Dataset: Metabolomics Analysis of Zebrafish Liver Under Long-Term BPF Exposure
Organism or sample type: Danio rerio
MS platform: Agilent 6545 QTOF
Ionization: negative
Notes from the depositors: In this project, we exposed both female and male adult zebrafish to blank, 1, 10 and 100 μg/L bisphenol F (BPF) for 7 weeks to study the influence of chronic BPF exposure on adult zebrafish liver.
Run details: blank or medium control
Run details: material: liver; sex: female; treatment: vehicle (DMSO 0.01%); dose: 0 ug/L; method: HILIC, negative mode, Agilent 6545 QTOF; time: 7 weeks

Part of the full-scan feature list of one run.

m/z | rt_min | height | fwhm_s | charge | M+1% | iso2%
119.0 | 0.56 | 1.0e4 | 4 | - | - | -
103.0 | 0.59 | 6.7e2 | 10 | - | - | -
157.1 | 0.64 | 5.3e2 | 11 | - | - | -
115.1 | 0.66 | 6.9e2 | 10 | - | - | -
95.0 | 0.67 | 1.9e4 | 66 | - | - | -
143.1 | 0.67 | 5.9e2 | 8 | - | - | -
77.0 | 0.69 | 1.2e3 | 27 | - | - | -
84.0 | 0.69 | 1.1e3 | 26 | - | - | -
250.0 | 0.69 | 7.2e2 | 27 | - | - | -
97.0 | 0.72 | 7.9e2 | 26 | - | - | -
166.1 | 0.74 | 2.6e3 | 24 | - | - | -
171.0 | 0.74 | 7.6e2 | 19 | - | - | -
154.9 | 0.74 | 6.3e2 | 16 | - | - | -
174.0 | 0.74 | 4.7e2 | 15 | - | - | -
336.9 | 0.75 | 2.1e3 | 17 | - | - | -
208.9 | 0.75 | 7.9e2 | 16 | - | - | -
258.9 | 0.77 | 5.4e2 | 18 | - | - | -
335.9 | 0.77 | 5.1e2 | 15 | - | - | -
104.0 | 0.79 | 2.3e3 | 21 | - | - | -
96.0 | 0.80 | 1.1e3 | 29 | - | - | -
414.9 | 0.80 | 6.2e2 | 15 | - | - | -
173.0 | 0.82 | 4.1e3 | 18 | - | - | -
169.1 | 0.82 | 6.2e2 | 18 | - | - | -
92.0 | 0.82 | 5.3e2 | 34 | - | - | -
143.1 | 0.82 | 4.8e2 | 9 | - | - | -
89.0 | 0.84 | 9.1e2 | 18 | - | - | -
474.8 | 0.84 | 6.5e2 | 15 | - | - | -
396.9 | 0.84 | 4.9e2 | 16 | - | - | -
83.0 | 0.87 | 5.2e2 | 20 | - | - | -
683.3 | 0.89 | 2.5e3 | 3 | 1 | 41 | -
509.3 | 0.90 | 8.0e4 | 5 | 1 | 21 | 4
507.3 | 0.90 | 1.5e3 | 5 | - | - | -
495.3 | 0.90 | 6.8e2 | 5 | - | - | -
87.0 | 0.90 | 5.4e2 | 34 | - | - | -
865.5 | 0.92 | 9.0e4 | 5 | 1 | 42 | 11
841.5 | 0.92 | 1.4e3 | 6 | - | - | -
525.3 | 0.92 | 1.2e3 | 5 | - | - | -
489.3 | 0.92 | 9.4e2 | 7 | - | - | -
795.5 | 0.92 | 7.2e2 | 5 | - | - | -
815.5 | 0.92 | 5.5e2 | 13 | - | - | -
311.2 | 0.94 | 6.4e3 | 6 | 1 | 18 | -
325.2 | 0.94 | 6.0e3 | 6 | 1 | 19 | -
283.3 | 0.94 | 5.3e3 | 3 | - | - | -
473.3 | 0.94 | 4.7e3 | 7 | 1 | 30 | -
265.1 | 0.94 | 3.4e3 | 5 | - | - | -
339.2 | 0.94 | 3.2e3 | 7 | 1 | 19 | -
773.5 | 0.94 | 2.4e3 | 5 | 1 | 41 | -
747.5 | 0.94 | 2.2e3 | 5 | 1 | 37 | -
298.9 | 0.94 | 1.6e3 | 6 | - | - | -
771.5 | 0.94 | 8.5e2 | 5 | 1 | 39 | -
590.4 | 0.94 | 6.9e2 | 6 | - | - | -
279.2 | 0.94 | 6.2e2 | 6 | - | - | -
769.5 | 0.94 | 5.8e2 | 5 | - | - | -
535.3 | 0.94 | 5.2e2 | 6 | - | - | -
321.2 | 0.95 | 4.0e3 | 6 | 1 | 17 | -
297.2 | 0.95 | 2.1e3 | 6 | - | - | -
434.2 | 0.95 | 2.0e3 | 6 | 1 | 26 | -
386.2 | 0.95 | 1.0e3 | 6 | - | - | -
408.2 | 0.95 | 9.3e2 | 6 | - | - | -
388.2 | 0.95 | 8.5e2 | 4 | - | - | -
115.1 | 0.95 | 5.8e2 | 24 | - | - | -
524.3 | 0.95 | 4.9e2 | 4 | - | - | -
605.4 | 0.97 | 5.8e3 | 5 | 1 | 33 | -
284.3 | 0.97 | 5.0e3 | 3 | - | - | -
309.3 | 0.97 | 4.0e3 | 6 | - | - | -
229.1 | 0.97 | 3.3e3 | 5 | - | - | -
362.2 | 0.97 | 3.2e3 | 6 | 1 | 20 | -
357.3 | 0.97 | 1.9e3 | 6 | - | - | -
337.3 | 0.97 | 8.6e2 | 7 | - | - | -
269.2 | 0.97 | 8.5e2 | 3 | - | - | -
832.5 | 0.97 | 8.4e2 | 5 | 1 | 54 | -
591.4 | 0.97 | 7.5e2 | 6 | - | - | -
719.5 | 0.97 | 7.2e2 | 5 | - | - | -
370.0 | 0.97 | 6.0e2 | 6 | - | - | -
121.0 | 0.97 | 4.8e2 | 34 | - | - | -
349.3 | 0.97 | 4.6e2 | 5 | - | - | -
327.2 | 0.99 | 3.5e5 | 6 | 1 | 10 | 11
281.3 | 0.99 | 1.4e5 | 7 | 1 | 13 | 1
301.2 | 0.99 | 9.7e4 | 6 | 1 | 14 | 12
249.0 | 0.99 | 4.9e4 | 27 | - | - | -
883.5 | 0.99 | 3.9e4 | 5 | 1 | 34 | -
881.5 | 0.99 | 2.4e4 | 5 | 1 | 38 | -
885.5 | 0.99 | 1.2e4 | 5 | 1 | 34 | 8
834.5 | 0.99 | 1.2e4 | 6 | 1 | 38 | 16
806.5 | 0.99 | 4.9e3 | 7 | 1 | 41 | 28
307.3 | 0.99 | 3.0e3 | 7 | 1 | 19 | -
305.2 | 0.99 | 2.7e3 | 7 | 1 | 24 | -
331.3 | 0.99 | 1.9e3 | 7 | 1 | 23 | -
879.5 | 0.99 | 1.7e3 | 6 | 1 | 57 | -
909.5 | 0.99 | 1.5e3 | 6 | 1 | 50 | -
355.3 | 0.99 | 1.4e3 | 6 | - | - | -
907.5 | 0.99 | 1.1e3 | 5 | 1 | 52 | -
305.2 | 0.99 | 8.9e2 | 6 | - | - | -
911.6 | 0.99 | 7.8e2 | 6 | - | - | -
315.2 | 0.99 | 7.0e2 | 7 | - | - | -
271.2 | 0.99 | 6.7e2 | 5 | - | - | -
905.5 | 0.99 | 5.1e2 | 5 | - | - | -
343.2 | 0.99 | 4.6e2 | 4 | - | - | -
279.2 | 1.00 | 1.2e5 | 7 | 1 | 13 | -
429.4 | 1.00 | 6.3e3 | 6 | 1 | 35 | -
